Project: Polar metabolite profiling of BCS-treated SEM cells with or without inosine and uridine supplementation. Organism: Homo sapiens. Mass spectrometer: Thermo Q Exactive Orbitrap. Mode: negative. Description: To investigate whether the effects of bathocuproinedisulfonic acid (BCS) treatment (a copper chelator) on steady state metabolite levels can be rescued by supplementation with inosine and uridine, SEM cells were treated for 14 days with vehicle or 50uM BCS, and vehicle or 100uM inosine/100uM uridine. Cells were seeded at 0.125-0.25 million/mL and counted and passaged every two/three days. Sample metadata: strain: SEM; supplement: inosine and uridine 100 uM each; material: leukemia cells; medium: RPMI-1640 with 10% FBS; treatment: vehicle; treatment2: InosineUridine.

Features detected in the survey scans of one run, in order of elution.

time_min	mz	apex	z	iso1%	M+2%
12.61	136.941	3.0e4	-	-	-
12.61	316.031	2.8e4	-	-	-
12.61	157.052	2.5e4	-	-	-
12.63	271.473	1.3e5	-	-	-
12.63	187.026	1.2e5	-	-	-
12.63	139.005	9.3e4	-	-	-
12.63	504.984	6.1e4	-	-	-
12.63	304.039	4.5e4	-	-	-
12.63	184.962	3.8e4	-	-	-
12.63	334.998	3.0e4	-	-	-
12.63	493.064	2.8e4	-	-	-
12.63	127.041	2.8e4	-	-	-
12.65	157.015	1.9e5	-	-	-
12.65	230.963	7.3e4	-	-	-
12.65	347.044	6.3e4	-	-	-
12.65	198.018	3.4e4	-	-	-
12.67	379.032	2.0e5	-	-	-
12.67	302.052	1.4e5	-	-	-
12.67	570.998	1.0e5	-	-	-
12.67	390.036	9.9e4	-	-	-
12.67	351.057	9.6e4	-	-	-
12.67	278.998	9.5e4	-	-	-
12.67	373.022	9.0e4	-	-	-
12.67	407.028	7.6e4	-	-	-
12.67	378.037	6.3e4	-	-	-
12.67	422.996	5.8e4	-	-	-
12.67	203.021	5.6e4	-	-	-
12.67	134.026	5.5e4	-	-	-
12.67	393.048	5.4e4	-	-	-
12.67	199.026	4.0e4	-	-	-
12.67	263.041	3.3e4	-	-	-
12.67	183.000	3.2e4	-	-	-
12.67	346.042	3.1e4	-	-	-
12.67	139.011	2.7e4	-	-	-
12.69	219.015	1.4e5	-	-	-
12.69	466.975	5.7e4	-	-	-
12.69	347.008	5.6e4	-	-	-
12.69	458.908	4.2e4	-	-	-
12.69	282.993	2.9e4	-	-	-
12.69	185.156	2.7e4	-	-	-
12.69	217.017	2.6e4	-	-	-
12.71	303.036	2.7e5	-	-	-
12.71	140.984	1.2e5	-	-	-
12.71	231.051	1.1e5	-	-	-
12.71	369.008	9.0e4	-	-	-
12.71	167.000	7.5e4	-	-	-
12.71	286.971	4.0e4	-	-	-
12.71	442.017	4.0e4	-	-	-
12.71	244.994	3.2e4	-	-	-
12.71	130.052	2.7e4	-	-	-
12.71	255.015	2.5e4	-	-	-
12.73	143.000	9.6e5	1	6	-
12.73	285.025	1.3e5	-	-	-
12.73	185.010	1.0e5	-	-	-
12.73	335.026	6.4e4	-	-	-
12.73	210.987	6.4e4	-	-	-
12.73	365.975	3.2e4	-	-	-
12.73	272.992	2.6e4	-	-	-
12.73	297.047	2.5e4	-	-	-
12.73	154.965	2.4e4	-	-	-
12.75	229.959	8.8e5	-	-	-
12.75	124.989	4.2e5	-	-	-
12.75	301.020	7.8e4	-	-	-
12.75	171.031	3.7e4	-	-	-
12.75	228.161	2.3e4	-	-	-
12.77	185.970	1.2e5	-	-	-
12.77	231.955	8.7e4	-	-	-
12.77	327.857	6.1e4	-	-	-
12.77	113.979	5.4e4	-	-	-
12.77	241.036	5.0e4	-	-	-
12.77	567.065	3.3e4	-	-	-
12.77	341.109	2.6e4	-	-	-
12.79	591.085	7.5e4	-	-	-
12.79	318.047	3.1e4	-	-	-
12.79	265.148	2.9e4	-	-	-
12.79	288.975	2.5e4	-	-	-
12.81	187.967	7.5e5	1	6	6
12.81	143.977	3.5e5	-	-	-
12.81	235.010	2.7e4	-	-	-
12.83	211.019	3.0e4	-	-	-
12.83	380.048	3.0e4	-	-	-
12.83	236.912	2.8e4	-	-	-
12.83	520.062	2.8e4	-	-	-
12.85	365.036	1.2e5	-	-	-
12.85	394.992	5.6e4	-	-	-
12.85	127.078	2.5e4	-	-	-
12.85	415.052	2.5e4	-	-	-
12.85	171.001	2.5e4	-	-	-
12.87	117.021	4.5e5	-	-	-
12.87	307.031	2.0e5	-	-	-
12.87	317.052	3.0e4	-	-	-
12.87	403.052	2.3e4	-	-	-
12.87	391.052	1.9e4	-	-	-
12.89	367.052	4.4e5	-	-	-
12.89	314.007	3.0e4	-	-	-
12.89	215.998	3.0e4	-	-	-
12.89	221.082	2.8e4	-	-	-
12.89	363.021	2.4e4	-	-	-
12.89	533.078	2.3e4	-	-	-
12.91	246.953	4.5e4	-	-	-
12.91	170.995	4.0e4	-	-	-
12.91	244.906	2.8e4	-	-	-
12.91	281.249	2.6e4	-	-	-
12.91	199.098	2.6e4	-	-	-
12.91	235.046	2.5e4	-	-	-
12.93	146.019	7.4e4	-	-	-
12.93	180.977	4.4e4	-	-	-
12.93	174.956	2.5e4	-	-	-
12.93	130.052	2.3e4	-	-	-
12.95	99.009	5.6e5	-	-	-
12.95	161.010	3.9e5	1	7	-
12.95	128.009	2.2e5	1	13	-
12.95	292.978	1.3e5	-	-	-
12.95	72.993	1.0e5	-	-	-
12.95	389.017	4.3e4	-	-	-
12.95	116.008	3.4e4	-	-	-
12.95	187.062	3.1e4	-	-	-
12.95	132.032	2.9e4	-	-	-
12.95	343.042	2.9e4	-	-	-
12.95	448.932	2.9e4	-	-	-
12.95	238.892	2.9e4	-	-	-
12.95	280.903	2.7e4	-	-	-
12.97	117.021	4.6e5	-	-	-
12.97	370.955	1.5e5	-	-	-
12.97	433.062	7.5e4	-	-	-
12.97	368.055	7.1e4	-	-	-
12.97	381.031	3.6e4	-	-	-
12.97	125.997	3.4e4	-	-	-
12.99	124.005	4.7e4	-	-	-
12.99	291.981	3.5e4	-	-	-
12.99	197.997	3.3e4	-	-	-
12.99	126.987	3.0e4	-	-	-
13.01	319.031	3.3e5	1	12	-
13.01	236.106	4.4e4	-	-	-
13.01	369.959	3.9e4	-	-	-
13.01	269.212	3.8e4	-	-	-
13.01	159.067	3.3e4	-	-	-
13.03	437.057	2.0e4	-	-	-
13.05	100.004	3.4e4	-	-	-
13.05	235.122	3.1e4	-	-	-
13.05	169.027	3.1e4	-	-	-
13.07	155.000	2.4e5	-	-	-
13.07	441.015	4.8e4	-	-	-
13.07	134.867	4.2e4	-	-	-
13.07	135.021	4.1e4	-	-	-
13.07	210.993	3.4e4	-	-	-
13.07	157.052	2.8e4	-	-	-
13.07	173.083	2.5e4	-	-	-
13.09	440.011	9.2e4	-	-	-
13.09	521.059	8.7e4	-	-	-
13.09	243.051	3.0e4	-	-	-
13.09	153.993	2.4e4	-	-	-
13.09	410.047	2.4e4	-	-	-
13.11	345.058	7.7e5	1	15	4
13.11	373.041	1.8e5	-	-	-
13.11	146.047	8.8e4	-	-	-
13.11	172.063	7.2e4	-	-	-
13.11	284.041	6.4e4	-	-	-
13.11	358.018	6.3e4	-	-	-
13.11	239.020	4.6e4	-	-	-
13.11	367.040	4.0e4	-	-	-
13.11	685.098	4.0e4	-	-	-
13.11	128.529	3.6e4	-	-	-
13.11	375.057	3.4e4	-	-	-
13.13	342.044	5.2e5	1	11	13
13.13	240.052	5.0e5	1	14	-
13.13	418.030	1.9e5	-	-	-
13.13	364.026	1.6e5	-	-	-
13.13	461.993	9.3e4	-	-	-
13.13	424.036	7.7e4	1	45	-
13.13	382.965	7.5e4	-	-	-
13.13	196.062	4.9e4	-	-	-
13.13	467.068	4.8e4	-	-	-
13.13	398.957	3.5e4	-	-	-
13.13	371.975	3.1e4	-	-	-
13.13	355.052	2.9e4	-	-	-
13.13	487.073	2.9e4	-	-	-
13.13	423.039	2.7e4	-	-	-
13.13	505.064	2.4e4	-	-	-
13.15	216.052	2.3e5	-	-	-
13.15	159.529	2.1e5	2	16	-
13.15	209.010	1.5e5	-	-	-
13.15	386.008	7.3e4	-	-	-
13.15	663.116	5.9e4	-	-	-
13.15	539.069	5.0e4	-	-	-
13.15	343.031	3.8e4	-	-	-
13.15	277.020	3.0e4	-	-	-
13.15	258.008	2.1e4	-	-	-
13.17	502.013	8.1e4	-	-	-
13.17	374.044	3.3e4	-	-	-
13.17	293.997	3.3e4	-	-	-
13.17	184.026	2.8e4	-	-	-
13.19	419.047	3.2e5	1	16	-
13.19	257.031	1.7e5	-	-	-
13.19	335.062	3.4e4	-	-	-
13.19	314.006	3.0e4	-	-	-
13.19	635.093	3.0e4	-	-	-
13.19	185.156	2.7e4	-	-	-
13.19	228.161	2.0e4	-	-	-
13.21	215.020	4.7e4	-	-	-
